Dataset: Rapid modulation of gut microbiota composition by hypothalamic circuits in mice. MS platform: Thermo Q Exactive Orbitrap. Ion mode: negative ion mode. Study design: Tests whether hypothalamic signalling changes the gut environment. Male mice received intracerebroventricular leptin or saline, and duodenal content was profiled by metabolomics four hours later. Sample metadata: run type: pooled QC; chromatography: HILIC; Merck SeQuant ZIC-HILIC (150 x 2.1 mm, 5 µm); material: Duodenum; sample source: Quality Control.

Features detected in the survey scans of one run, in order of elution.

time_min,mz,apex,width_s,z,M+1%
8.91,429.2357,3.2e5,23,-,-
8.91,211.0022,3.2e5,16,-,-
8.91,245.0070,2.4e5,29,-,-
8.91,191.0206,2.1e5,32,-,-
8.91,169.0516,2.1e5,51,-,-
8.91,304.1336,2.0e5,19,-,-
8.91,340.1107,1.8e5,13,-,-
8.91,465.2123,1.7e5,16,-,-
8.91,416.1790,1.6e5,13,-,-
8.91,174.0465,1.6e5,13,-,-
8.91,294.0288,1.4e5,16,-,-
8.91,244.1192,1.1e5,16,-,-
8.91,205.0360,1.1e5,45,-,-
8.91,212.9993,9.2e4,32,-,-
8.91,176.0438,9.1e4,20,-,-
8.91,188.0573,7.7e4,45,-,-
8.97,308.1383,7.5e5,23,-,-
8.97,272.1615,6.5e5,23,-,-
8.97,221.9034,2.6e5,29,-,-
8.97,457.1861,2.3e5,13,-,-
8.97,400.1649,2.0e5,10,-,-
8.97,473.2614,1.4e5,19,-,-
8.97,657.3270,1.4e5,13,-,-
8.97,242.0786,1.4e5,16,-,-
8.97,394.1758,1.3e5,16,-,-
8.97,421.2095,1.3e5,13,-,-
8.97,273.0203,1.3e5,13,-,-
8.97,370.1211,1.1e5,10,-,-
8.97,184.9936,1.0e5,48,-,-
8.97,350.1096,8.9e4,19,-,-
8.97,247.0043,7.1e4,20,-,-
8.97,427.1759,6.5e4,19,-,-
8.97,192.0674,4.9e4,64,-,-
9.02,384.1368,9.0e5,13,-,-
9.02,428.2518,5.4e5,13,-,-
9.02,431.2513,5.3e5,16,1,19
9.02,467.2277,4.9e5,16,-,-
9.02,386.1336,2.7e5,13,-,-
9.02,464.2283,2.5e5,23,-,-
9.02,458.2619,2.3e5,16,-,-
